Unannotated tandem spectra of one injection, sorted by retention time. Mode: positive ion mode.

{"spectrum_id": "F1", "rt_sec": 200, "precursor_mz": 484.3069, "peak_mz": [484.303,466.285,467.319,410.274,215.146,242.038,260.099,293.149,391.461,421.000,111.080,190.913,429.045,161.012], "I": [100,16,12,11,10,10,10,10,10,10,10,10,10,9]}

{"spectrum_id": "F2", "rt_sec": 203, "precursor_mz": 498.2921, "peak_mz": [339.166,271.168,288.193,270.184,498.295,101.069,340.166,84.041,452.243,183.104,141.068,426.287,102.053,327.161], "I": [100,17,16,15,14,13,13,11,10,9,7,7,7,6]}

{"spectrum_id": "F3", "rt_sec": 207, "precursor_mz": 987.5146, "peak_mz": [987.507,787.412,477.223,716.874,790.121,820.214,208.072,642.438,882.177,499.020,687.202,185.136,294.128,570.131], "I": [100,13,13,13,12,12,11,11,11,11,11,10,10,10]}

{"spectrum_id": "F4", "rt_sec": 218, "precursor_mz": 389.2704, "peak_mz": [353.245,371.259,372.260,235.146,229.163,86.095,335.218,219.105,354.247,243.152,183.118,225.162,252.184,89.928], "I": [100,66,27,19,17,16,16,14,14,13,12,12,12,11]}

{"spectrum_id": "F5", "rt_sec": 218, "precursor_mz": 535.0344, "peak_mz": [535.032,302.987,348.973,188.077,201.966,311.965,303.985,293.958,183.952,278.994,329.957,319.986,347.959,313.966], "I": [100,96,52,21,16,15,15,14,11,10,10,10,10,10]}

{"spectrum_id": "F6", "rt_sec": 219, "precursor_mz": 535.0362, "peak_mz": [302.991,535.040,348.976,183.955,188.073,460.064,319.981,347.963,446.006,301.979,401.089,222.136,469.081,496.256], "I": [100,84,26,24,17,14,14,14,12,12,11,11,10,10]}

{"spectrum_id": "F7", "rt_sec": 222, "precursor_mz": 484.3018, "peak_mz": [484.304,155.089,307.238,420.665,288.994,387.126,401.131,438.436,481.216,194.115,359.173,406.682,448.469,270.120], "I": [100,14,11,10,10,9,9,9,9,9,8,8,8,8]}

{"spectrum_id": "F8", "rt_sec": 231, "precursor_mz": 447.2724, "peak_mz": [447.271,291.193,145.102,369.662,369.234,432.064,438.764,292.206,177.054,317.109,430.413,319.136,336.955,413.148], "I": [100,15,15,15,13,13,13,12,11,11,11,11,11,10]}

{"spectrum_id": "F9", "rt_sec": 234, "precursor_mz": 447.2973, "peak_mz": [447.296,291.201,175.114,317.134,251.145,372.082,414.500,306.104,390.169,254.925,408.069,165.092,313.015,212.130], "I": [100,15,11,10,9,9,9,8,8,8,8,7,7,7]}

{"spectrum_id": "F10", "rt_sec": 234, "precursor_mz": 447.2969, "peak_mz": [292.065,416.861,299.124,211.111,405.998,286.886,123.025,445.254,103.053,401.074,419.495,86.100,198.108,247.106], "I": [100,96,86,82,82,72,70,68,58,58,58,54,54,54]}

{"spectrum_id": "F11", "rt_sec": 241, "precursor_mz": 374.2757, "peak_mz": [355.266,356.271,135.118,261.191,337.253,251.087,81.066,177.091,193.118,121.094,178.089,193.163,351.179,173.128], "I": [100,43,24,18,13,11,10,9,9,9,9,9,9,8]}

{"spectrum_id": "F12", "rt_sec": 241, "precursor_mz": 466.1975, "peak_mz": [466.198,284.111,406.056,439.271,389.152,406.175,124.096,140.066,150.102,464.308,343.170,186.060,242.981,388.122], "I": [100,20,15,14,14,13,12,12,12,11,11,11,11,10]}

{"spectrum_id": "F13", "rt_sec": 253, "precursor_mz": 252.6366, "peak_mz": [241.130,232.125,223.119,250.134,193.041,235.095,179.104,167.083,237.080,186.990,144.961,192.105,199.071,241.296], "I": [100,72,31,27,16,14,11,9,9,9,8,8,8,8]}

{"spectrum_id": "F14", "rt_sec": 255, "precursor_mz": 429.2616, "peak_mz": [429.258,225.168,299.129,361.008,207.073,384.102,246.088,302.151,375.021,213.094,263.054,380.060,159.942,321.062], "I": [100,10,9,9,8,8,7,7,7,7,7,7,7,6]}

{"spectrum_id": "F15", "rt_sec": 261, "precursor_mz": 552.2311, "peak_mz": [529.218,511.204,531.223,395.226,530.228,413.245,493.202,512.216,449.255,527.202,552.227,431.243,477.686,322.119], "I": [100,33,24,23,21,19,15,14,12,12,11,11,10,9]}

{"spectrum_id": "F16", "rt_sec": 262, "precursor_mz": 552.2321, "peak_mz": [529.212,413.241,511.202,395.229,530.217,431.247,493.190,531.212,414.234,272.994,508.015,449.267,251.095,494.200], "I": [100,83,57,47,38,37,35,22,17,16,16,16,15,14]}

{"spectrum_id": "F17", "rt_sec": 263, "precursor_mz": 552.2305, "peak_mz": [529.214,413.235,395.224,530.215,511.203,493.194,431.232,531.221,512.212,414.233,415.240,396.233,175.151,335.760], "I": [100,30,28,27,22,21,18,17,17,15,14,14,13,11]}

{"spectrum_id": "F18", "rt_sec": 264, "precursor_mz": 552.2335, "peak_mz": [529.217,530.219,511.206,395.223,413.239,431.241,531.221,493.189,449.255,494.200,414.236,547.229,513.207,463.932], "I": [100,38,27,19,17,14,11,10,9,8,8,6,5,5]}

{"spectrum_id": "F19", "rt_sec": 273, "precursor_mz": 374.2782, "peak_mz": [355.265,356.268,239.181,245.154,374.279,213.164,254.203,337.253,159.117,199.150,227.180,185.133,145.102,273.188], "I": [100,31,10,9,9,7,7,6,6,5,5,5,4,4]}

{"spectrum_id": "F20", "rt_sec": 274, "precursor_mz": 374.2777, "peak_mz": [355.264,356.266,239.181,374.277,213.164,245.153,159.116,337.251,227.178,273.187,185.133,254.204,145.102,199.147], "I": [100,27,12,11,9,6,6,6,6,5,5,5,4,4]}

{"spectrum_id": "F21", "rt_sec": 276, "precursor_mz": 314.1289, "peak_mz": [180.103,240.056,301.154,149.059,204.030,295.227,166.087,314.133,258.061,107.087,199.102,278.076,255.158,197.068], "I": [100,40,39,32,23,23,21,21,16,14,13,13,13,12]}

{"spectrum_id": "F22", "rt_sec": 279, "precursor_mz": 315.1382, "peak_mz": [180.101,240.060,149.059,301.153,222.044,303.173,138.095,135.098,241.061,121.088,149.100,178.055,124.075,190.968], "I": [100,30,25,16,16,15,11,11,9,9,8,8,8,7]}

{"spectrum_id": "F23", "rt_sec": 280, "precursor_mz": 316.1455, "peak_mz": [180.102,240.055,242.077,124.074,222.043,303.172,316.143,181.111,196.063,258.063,120.080,149.063,166.084,122.057], "I": [100,52,29,25,24,21,19,18,18,17,15,14,12,11]}

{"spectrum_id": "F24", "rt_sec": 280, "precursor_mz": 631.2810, "peak_mz": [631.282,347.128,629.268,365.141,459.346,377.134,204.031,180.098,303.169,240.058,506.203,345.146,383.332,348.126], "I": [100,71,66,47,32,29,23,22,15,15,14,14,14,13]}

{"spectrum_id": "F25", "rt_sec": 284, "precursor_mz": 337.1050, "peak_mz": [337.105,180.103,303.165,316.148,315.131,304.177,294.131,311.915,240.054,166.087,223.050,321.222,202.085,86.096], "I": [100,22,18,15,11,8,8,8,7,7,7,7,6,6]}

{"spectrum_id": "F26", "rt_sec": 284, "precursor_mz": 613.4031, "peak_mz": [383.334,413.239,511.195,401.343,577.377,201.165,365.323,419.363,529.222,384.340,395.222,417.329,414.237,402.338], "I": [100,65,56,50,40,31,29,27,27,26,25,25,22,21]}

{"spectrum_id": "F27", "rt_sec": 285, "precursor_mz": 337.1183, "peak_mz": [180.103,297.090,279.014,333.122,317.146,232.972,279.728,181.102,304.182,201.130,166.055,301.086,317.174,124.077], "I": [100,67,61,61,59,57,57,56,56,54,48,48,48,46]}

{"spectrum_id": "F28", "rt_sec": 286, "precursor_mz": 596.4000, "peak_mz": [303.171,180.102,304.170,593.334,181.107,367.299,468.248,594.335,402.338,539.344,140.069,305.169,365.322,383.335], "I": [100,69,28,21,20,18,16,15,10,9,8,8,8,8]}

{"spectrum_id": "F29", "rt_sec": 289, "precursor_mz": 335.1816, "peak_mz": [312.157,330.214,331.216,157.899,307.002,301.157,289.128,276.957,180.095,81.071,86.090,270.095,302.138,294.034], "I": [100,88,84,69,69,67,65,61,59,57,57,55,55,53]}

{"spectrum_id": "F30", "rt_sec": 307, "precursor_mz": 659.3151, "peak_mz": [299.139,117.093,373.180,537.235,300.142,173.120,253.134,145.994,464.209,159.096,604.324,383.206,453.734,252.121], "I": [100,54,29,24,18,17,14,14,14,14,13,13,12,12]}

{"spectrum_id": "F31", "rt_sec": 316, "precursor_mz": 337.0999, "peak_mz": [337.104,318.688,327.151,240.056,312.916,326.236,321.272,149.134,173.152,145.034,191.929,335.171,104.107,266.939], "I": [100,12,7,7,7,7,6,6,6,5,5,5,5,5]}

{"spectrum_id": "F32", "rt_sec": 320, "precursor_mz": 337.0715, "peak_mz": [265.138,102.973,249.121,270.142,328.138,154.946,312.152,265.105,273.705,314.796,247.129,335.170,229.120,276.889], "I": [100,64,51,35,35,34,27,25,25,25,24,24,23,23]}

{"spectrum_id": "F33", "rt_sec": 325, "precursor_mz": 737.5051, "peak_mz": [737.503,343.098,678.117,696.048,735.416,487.340,552.059,713.024,549.513,651.528,592.948,381.257,473.097,620.628], "I": [100,5,4,4,4,4,4,4,4,4,4,3,3,3]}

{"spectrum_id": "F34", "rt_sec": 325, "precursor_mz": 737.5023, "peak_mz": [737.504,605.192,710.385,691.352,282.272,550.943,567.359,274.916,441.809,665.196,673.988,733.570,349.806,117.087], "I": [100,5,5,3,3,3,3,3,3,3,3,3,3,3]}

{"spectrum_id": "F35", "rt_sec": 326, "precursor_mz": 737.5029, "peak_mz": [737.506,184.074,299.135,196.941,712.068,486.053,646.462,566.114,722.069,197.992,586.275,611.204,667.117,493.125], "I": [100,6,4,4,4,4,4,3,3,3,3,3,3,3]}

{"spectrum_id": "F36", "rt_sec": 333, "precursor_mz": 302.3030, "peak_mz": [282.281,283.285,284.297,252.268,302.305,81.068,264.269,95.084,282.050,283.254,85.102,263.208,88.079,300.291], "I": [100,34,13,11,9,5,5,4,4,4,4,4,3,3]}

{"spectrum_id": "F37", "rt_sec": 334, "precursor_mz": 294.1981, "peak_mz": [294.195,203.112,112.029,275.153,223.053,131.001,85.099,100.992,185.029,184.104,225.094,149.013,95.084,167.021], "I": [100,79,36,25,16,12,9,8,7,7,7,7,7,7]}

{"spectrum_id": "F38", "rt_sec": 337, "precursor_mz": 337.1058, "peak_mz": [337.106,335.192,261.099,243.092,85.029,278.131,299.045,335.165,132.927,234.914,253.117,273.081,318.231,321.297], "I": [100,14,10,7,7,6,6,6,6,5,5,5,5,5]}

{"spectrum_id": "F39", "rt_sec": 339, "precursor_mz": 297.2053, "peak_mz": [282.280,297.204,295.225,255.234,237.221,256.237,282.252,81.073,85.103,295.179,181.161,264.267,154.075,158.999], "I": [100,91,35,34,14,14,8,8,7,7,7,7,7,7]}

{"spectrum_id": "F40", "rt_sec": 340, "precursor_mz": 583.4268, "peak_mz": [329.201,583.428,311.192,347.212,293.178,312.194,330.206,348.218,294.189,311.144,329.144,448.838,554.341,209.060], "I": [100,90,72,44,15,14,12,9,4,3,3,3,3,3]}

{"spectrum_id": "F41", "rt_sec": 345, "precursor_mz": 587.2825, "peak_mz": [299.138,180.104,587.286,301.153,300.142,532.309,191.203,580.163,390.159,541.477,88.045,327.149,183.032,389.250], "I": [100,30,27,17,15,12,11,11,10,10,10,10,10,10]}

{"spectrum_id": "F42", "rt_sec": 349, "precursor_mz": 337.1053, "peak_mz": [337.104,335.217,190.971,213.109,272.984,335.138,125.005,128.104,319.179,165.046,167.064,269.996,93.071,133.100], "I": [100,10,9,8,8,8,7,7,7,7,7,7,6,6]}

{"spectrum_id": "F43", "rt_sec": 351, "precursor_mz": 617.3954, "peak_mz": [393.972,540.008,245.942,243.944,455.993,247.936,415.965,477.991,254.931,331.955,475.996,558.025,311.945,244.930], "I": [100,70,62,59,55,48,46,44,41,40,39,37,30,27]}

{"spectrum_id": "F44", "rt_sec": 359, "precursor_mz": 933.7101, "peak_mz": [355.217,635.459,337.207,636.461,356.220,338.210,373.228,637.466,319.196,343.223,261.102,243.091,357.222,320.202], "I": [100,99,49,38,21,10,10,9,9,8,8,7,3,2]}

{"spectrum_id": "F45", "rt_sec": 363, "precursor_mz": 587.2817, "peak_mz": [299.140,301.154,180.103,300.142,587.290,464.218,302.161,303.170,297.127,466.234,465.243,257.137,197.112,212.093], "I": [100,36,27,22,11,10,7,6,6,5,5,4,4,3]}

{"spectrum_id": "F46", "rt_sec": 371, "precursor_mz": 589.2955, "peak_mz": [299.140,180.102,301.156,300.145,303.172,464.225,587.289,465.221,302.158,285.123,181.102,343.169,297.126,239.115], "I": [100,39,36,20,17,14,10,7,7,6,5,4,4,3]}

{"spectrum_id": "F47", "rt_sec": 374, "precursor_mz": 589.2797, "peak_mz": [299.140,180.102,300.142,303.174,301.159,464.218,181.108,343.169,197.104,284.120,466.230,201.131,465.226,226.111], "I": [100,48,29,20,19,14,7,7,6,6,6,5,5,4]}

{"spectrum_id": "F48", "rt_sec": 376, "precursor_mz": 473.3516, "peak_mz": [322.229,322.731,112.028,217.128,303.185,323.232,223.052,131.003,285.172,324.227,359.213,149.012,377.228,267.165], "I": [100,34,14,10,9,9,9,6,6,5,5,3,3,2]}

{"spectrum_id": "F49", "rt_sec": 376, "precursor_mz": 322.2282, "peak_mz": [322.229,217.129,112.028,303.186,223.054,149.012,167.025,121.032,131.004,85.102,304.189,285.174,99.021,285.242], "I": [100,67,37,25,16,13,11,9,7,6,5,4,4,3]}

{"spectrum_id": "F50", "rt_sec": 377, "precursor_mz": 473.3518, "peak_mz": [322.228,322.731,112.029,217.129,323.231,223.050,303.188,131.001,342.745,121.033,149.012,359.214,285.176], "I": [100,28,14,14,10,9,8,5,5,4,4,4,3]}

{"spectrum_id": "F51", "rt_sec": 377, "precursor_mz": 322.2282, "peak_mz": [322.228,112.029,217.130,303.186,149.013,223.052,131.002,167.025,95.083,211.209,121.034,285.173,285.250,123.120], "I": [100,37,32,20,14,11,7,7,5,5,4,4,4,4]}

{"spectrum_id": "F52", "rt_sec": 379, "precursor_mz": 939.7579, "peak_mz": [639.490,357.233,640.494,339.223,375.244,345.239,358.237,321.212,641.496,340.227,376.249], "I": [100,44,44,40,19,15,10,9,9,8,5]}

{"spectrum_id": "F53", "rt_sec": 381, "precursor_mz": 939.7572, "peak_mz": [639.490,357.233,640.491,339.222,375.243,345.240,641.490,358.237,340.226,321.212,376.246], "I": [100,47,38,36,20,11,9,9,8,8,4]}

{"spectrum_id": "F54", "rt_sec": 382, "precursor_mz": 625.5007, "peak_mz": [323.258,325.237,622.031,324.260,322.228,326.240,623.036,473.352,322.730,473.853,472.362,540.008,303.182,359.264], "I": [100,95,51,22,22,16,15,9,7,5,3,3,3,3]}

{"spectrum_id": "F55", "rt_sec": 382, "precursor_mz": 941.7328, "peak_mz": [639.490,357.234,339.223,640.492,375.244,641.467,345.239,321.210,358.235,642.472,340.228,376.247,645.502,359.235], "I": [100,59,54,42,32,31,16,16,12,11,10,6,3,3]}

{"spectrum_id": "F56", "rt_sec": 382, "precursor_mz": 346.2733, "peak_mz": [346.274,317.178,335.190,303.190,162.105,244.892,184.073,324.686,339.998,76.039,85.101,339.217,311.172,323.734], "I": [100,7,6,5,5,5,5,5,5,4,4,4,3,3]}

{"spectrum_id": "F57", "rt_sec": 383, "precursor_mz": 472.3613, "peak_mz": [322.234,285.179,322.733,285.235,117.091,199.215,339.231,193.202,303.184,330.211,330.828,175.129,340.237,108.088], "I": [100,93,68,59,53,51,45,44,44,43,40,38,38,37]}

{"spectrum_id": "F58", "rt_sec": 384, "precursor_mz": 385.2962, "peak_mz": [385.294,358.239,303.178,131.091,339.230,357.233,321.213,332.213,197.022,325.237,323.252,163.150,85.910,338.897], "I": [100,11,8,8,8,7,7,7,6,6,6,5,5,5]}

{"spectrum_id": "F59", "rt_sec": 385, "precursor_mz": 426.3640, "peak_mz": [426.360,357.236,85.027,424.342,375.237,339.223,109.102,247.049,285.170,358.244,303.186,406.301,121.107,359.236], "I": [100,28,27,18,12,11,7,6,5,5,4,4,4,4]}

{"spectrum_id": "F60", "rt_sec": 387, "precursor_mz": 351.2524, "peak_mz": [351.247,311.188,349.317,149.010,163.153,275.140,151.098,297.895,197.009,237.223,337.255,109.102,329.207,221.152], "I": [100,12,10,9,7,7,7,6,6,6,6,5,5,5]}

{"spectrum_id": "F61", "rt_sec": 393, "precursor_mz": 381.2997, "peak_mz": [381.299,323.120,303.161,323.283,324.305,327.269,379.205,323.254,359.220,327.171,83.089,140.985,310.946,117.058], "I": [100,10,5,5,5,5,5,5,5,5,4,4,4,4]}

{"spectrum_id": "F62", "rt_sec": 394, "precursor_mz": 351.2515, "peak_mz": [351.254,348.754,245.079,225.134,295.255,309.204,336.329,187.090,349.317,344.198,86.097,260.962,241.051,287.994], "I": [100,13,12,11,10,9,8,8,7,7,7,7,6,6]}

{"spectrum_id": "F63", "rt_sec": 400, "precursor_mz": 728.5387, "peak_mz": [377.269,374.261,374.762,551.401,378.271,551.903,337.206,375.262,243.145,552.401,206.124,197.121,131.002,149.012], "I": [100,51,25,18,15,14,10,8,6,5,3,3,3,3]}

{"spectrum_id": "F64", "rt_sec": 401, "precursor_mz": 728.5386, "peak_mz": [377.268,374.260,374.760,378.269,551.401,243.145,337.208,551.899,375.260,552.402,206.128,112.027,319.196,149.015], "I": [100,56,21,14,13,11,10,10,8,5,3,3,2,2]}

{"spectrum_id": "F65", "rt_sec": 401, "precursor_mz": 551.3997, "peak_mz": [374.262,374.763,337.208,375.260,131.001,243.147,206.126,89.060,371.227,375.768,149.011,319.201,393.239,338.215], "I": [100,52,27,12,12,11,10,8,7,6,6,5,5,5]}

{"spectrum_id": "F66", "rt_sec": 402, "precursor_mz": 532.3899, "peak_mz": [532.388,488.545,529.407,349.185,374.763,386.251,530.044,490.520,131.023,215.173,437.010,456.223,218.125,488.332], "I": [100,10,10,8,7,7,7,6,6,6,6,6,6,6]}

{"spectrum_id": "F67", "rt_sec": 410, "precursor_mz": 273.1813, "peak_mz": [273.182,222.132,152.029,138.984,176.938,205.097,233.086,188.093,184.959,93.072,206.190,226.079,245.008,224.914], "I": [100,15,7,7,6,6,6,6,6,5,5,5,5,5]}

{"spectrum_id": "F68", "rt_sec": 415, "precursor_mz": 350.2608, "peak_mz": [350.261,331.218,231.145,112.030,313.206,167.023,149.010,223.049,332.215,131.002,239.238,313.270,121.032,224.043], "I": [100,53,45,38,20,17,15,14,8,7,7,6,5,5]}

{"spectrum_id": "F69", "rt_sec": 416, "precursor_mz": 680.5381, "peak_mz": [353.268,354.271,350.260,515.399,350.763,515.902,231.144,516.403], "I": [100,15,13,9,6,5,5,2]}

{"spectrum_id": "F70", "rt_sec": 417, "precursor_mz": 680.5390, "peak_mz": [353.268,354.272,350.260,515.399,350.761,515.900,231.144,351.265,516.401], "I": [100,14,13,8,6,6,5,2,2]}

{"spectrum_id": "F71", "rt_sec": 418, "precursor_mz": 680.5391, "peak_mz": [353.268,350.259,354.270,515.398,515.902,231.144,350.761,331.218,677.477,351.262], "I": [100,17,13,10,8,7,6,3,2,2]}

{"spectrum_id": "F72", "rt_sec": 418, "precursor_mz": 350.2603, "peak_mz": [350.261,231.144,223.051,331.218,112.026,121.034,313.205,239.237,149.008,167.021,130.998,85.101,109.105,178.051], "I": [100,52,32,31,27,23,20,7,6,6,4,4,4,4]}

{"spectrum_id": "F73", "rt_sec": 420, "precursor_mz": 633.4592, "peak_mz": [633.456,373.207,305.257,349.244,264.265,487.272,90.064,258.013,377.688,414.735,447.493,494.500,207.827,332.300], "I": [100,6,5,5,5,4,4,4,4,3,3,3,3,3]}

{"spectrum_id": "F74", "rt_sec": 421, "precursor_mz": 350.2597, "peak_mz": [350.259,331.214,332.214,313.202,223.051,313.276,231.145,112.028,167.024,149.015,97.106,131.000,295.191,85.099], "I": [100,40,12,11,11,10,9,8,8,7,6,5,5,5]}

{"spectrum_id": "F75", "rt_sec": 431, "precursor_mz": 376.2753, "peak_mz": [376.278,339.222,339.284,265.253,335.165,357.238,253.152,321.218,149.132,266.270,131.001,155.007,207.133,244.162], "I": [100,33,17,17,15,12,10,9,9,9,9,8,8,8]}

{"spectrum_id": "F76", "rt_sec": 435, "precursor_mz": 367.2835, "peak_mz": [367.284,365.139,123.109,99.985,357.275,91.054,179.190,338.210,279.157,183.033,365.323,121.103,127.111,284.259], "I": [100,15,6,5,5,4,4,4,3,3,3,3,3,3]}

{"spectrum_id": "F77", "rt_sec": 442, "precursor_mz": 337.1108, "peak_mz": [337.107,86.095,141.123,189.002,225.116,207.136,132.989,149.137,271.121,320.261,249.140,308.904,169.826,264.270], "I": [100,7,7,7,6,6,6,6,6,5,5,5,4,4]}

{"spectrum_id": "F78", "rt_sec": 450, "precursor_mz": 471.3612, "peak_mz": [471.363,191.092,468.364,469.354,173.023,351.286,239.043,252.098,142.944,311.121,469.140,184.895,391.313,130.065], "I": [100,18,15,12,11,10,9,9,9,7,7,7,7,6]}

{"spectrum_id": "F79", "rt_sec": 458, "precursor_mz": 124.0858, "peak_mz": [124.087,116.953,109.068,94.065], "I": [100,8,6,5]}

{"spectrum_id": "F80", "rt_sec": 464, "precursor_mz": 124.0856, "peak_mz": [124.088,115.964,116.971], "I": [100,5,4]}

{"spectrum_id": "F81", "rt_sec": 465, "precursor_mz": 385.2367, "peak_mz": [385.235,338.342,338.308,367.315,359.219,245.752,355.174,164.922,375.251,170.122,99.082,383.347,150.936,303.302], "I": [100,18,11,11,10,9,9,9,8,7,7,7,6,6]}

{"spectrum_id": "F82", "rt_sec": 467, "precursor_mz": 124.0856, "peak_mz": [124.088,107.062,83.058,82.116,115.962], "I": [100,6,4,3,2]}

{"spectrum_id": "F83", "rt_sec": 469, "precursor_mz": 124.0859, "peak_mz": [124.086,97.072,101.946,116.972], "I": [100,6,6,5]}

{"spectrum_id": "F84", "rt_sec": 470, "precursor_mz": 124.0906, "peak_mz": [116.972], "I": [100]}

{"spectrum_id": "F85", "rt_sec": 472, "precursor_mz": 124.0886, "peak_mz": [124.087,111.905,119.956], "I": [100,7,4]}

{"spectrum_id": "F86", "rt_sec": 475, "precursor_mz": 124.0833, "peak_mz": [124.086,116.972,83.060,121.066], "I": [100,5,4,3]}

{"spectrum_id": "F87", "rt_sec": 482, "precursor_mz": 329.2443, "peak_mz": [329.242,286.285,304.288,285.286,109.097,178.165,83.086,273.203,250.268,153.094,287.291,223.864,265.252,102.095], "I": [100,15,15,11,10,9,9,8,7,7,7,7,7,7]}

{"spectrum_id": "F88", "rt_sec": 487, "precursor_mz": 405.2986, "peak_mz": [405.298,82.947,360.325,234.941,132.989,377.121,194.132,359.819,184.076,360.771,332.262,360.279,217.042,223.043], "I": [100,12,11,7,6,6,6,6,5,5,5,5,4,4]}

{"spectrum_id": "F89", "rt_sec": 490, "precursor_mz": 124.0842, "peak_mz": [124.087,107.058,83.057], "I": [100,4,3]}

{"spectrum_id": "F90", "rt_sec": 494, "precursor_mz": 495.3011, "peak_mz": [495.304,284.819,226.947,456.256,431.718,185.072,158.969,81.070,162.909,310.803,493.315,133.098,407.244,229.047], "I": [100,7,6,6,5,5,4,4,4,3,3,3,3,3]}

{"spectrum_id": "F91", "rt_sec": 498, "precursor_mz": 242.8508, "peak_mz": [85.100,184.892,99.046,219.157,125.978,107.967,220.904,203.884,192.872,143.970], "I": [100,90,58,50,47,45,45,32,28,27]}

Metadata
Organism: Homo sapiens
Acquired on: impact
Study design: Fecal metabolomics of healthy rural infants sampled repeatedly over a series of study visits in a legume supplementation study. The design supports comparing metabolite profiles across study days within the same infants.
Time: day 0
Method: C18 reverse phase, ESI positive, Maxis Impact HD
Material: feces
Clinical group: healthy
Extract: ethanol-water (9:1)
Data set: Malawi Legume Study
